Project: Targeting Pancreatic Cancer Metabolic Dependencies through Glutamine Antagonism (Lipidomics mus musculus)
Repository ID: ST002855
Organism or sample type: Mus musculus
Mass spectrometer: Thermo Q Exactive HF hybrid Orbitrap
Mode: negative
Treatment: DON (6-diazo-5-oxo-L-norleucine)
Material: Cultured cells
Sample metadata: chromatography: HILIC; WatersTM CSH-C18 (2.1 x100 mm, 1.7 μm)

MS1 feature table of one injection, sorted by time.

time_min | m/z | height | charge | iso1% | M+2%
11.13 | 893.4904 | 7.0e3 | 1 | 50 | -
11.13 | 891.5186 | 5.9e3 | - | - | -
11.15 | 762.5074 | 2.4e4 | 1 | 46 | 15
11.15 | 845.5560 | 6.7e3 | - | - | -
11.17 | 694.4824 | 1.1e4 | 1 | 39 | -
11.19 | 890.5151 | 1.2e4 | - | - | -
11.22 | 803.5647 | 1.5e4 | 1 | 30 | -
11.24 | 829.5225 | 2.0e4 | 1 | 42 | -
11.24 | 911.5258 | 6.4e3 | 1 | 46 | -
11.24 | 805.4776 | 5.8e3 | 1 | 50 | -
11.26 | 832.5139 | 1.3e4 | 1 | 43 | -
11.26 | 712.4931 | 1.1e4 | 1 | 46 | -
11.26 | 826.5616 | 6.3e3 | - | - | -
11.30 | 850.5582 | 6.7e3 | 1 | 62 | -
11.32 | 864.5771 | 4.8e4 | 1 | 54 | 17
11.32 | 840.5765 | 4.5e4 | 1 | 56 | 17
11.35 | 746.5340 | 1.3e4 | - | - | -
11.37 | 836.5448 | 6.3e4 | 1 | 50 | 16
11.37 | 821.5108 | 2.6e4 | - | - | -
11.37 | 822.5655 | 2.3e4 | 1 | 45 | -
11.37 | 887.5288 | 1.8e4 | 1 | 67 | 39
11.37 | 832.5440 | 1.4e4 | - | - | -
11.37 | 969.5307 | 1.1e4 | 1 | 59 | -
11.37 | 858.5272 | 1.1e4 | - | - | -
11.37 | 879.4690 | 1.0e4 | 1 | 75 | -
11.37 | 1047.5483 | 8.9e3 | - | - | -
11.37 | 1089.5940 | 8.8e3 | - | - | -
11.37 | 698.4743 | 8.1e3 | - | - | -
11.37 | 760.5499 | 7.9e3 | - | - | -
11.37 | 351.1446 | 7.0e3 | - | - | -
11.37 | 631.4710 | 6.5e3 | - | - | -
11.37 | 483.3272 | 6.2e3 | - | - | -
11.37 | 877.4988 | 6.0e3 | - | - | -
11.39 | 846.5595 | 5.6e4 | 1 | 42 | 12
11.39 | 814.5608 | 4.8e4 | - | - | -
11.39 | 897.5565 | 4.7e4 | 1 | 39 | 15
11.39 | 863.5567 | 3.6e4 | - | - | -
11.39 | 815.5522 | 3.4e4 | 1 | 47 | 13
11.39 | 979.5592 | 3.4e4 | 1 | 44 | -
11.39 | 749.5252 | 2.5e4 | - | - | -
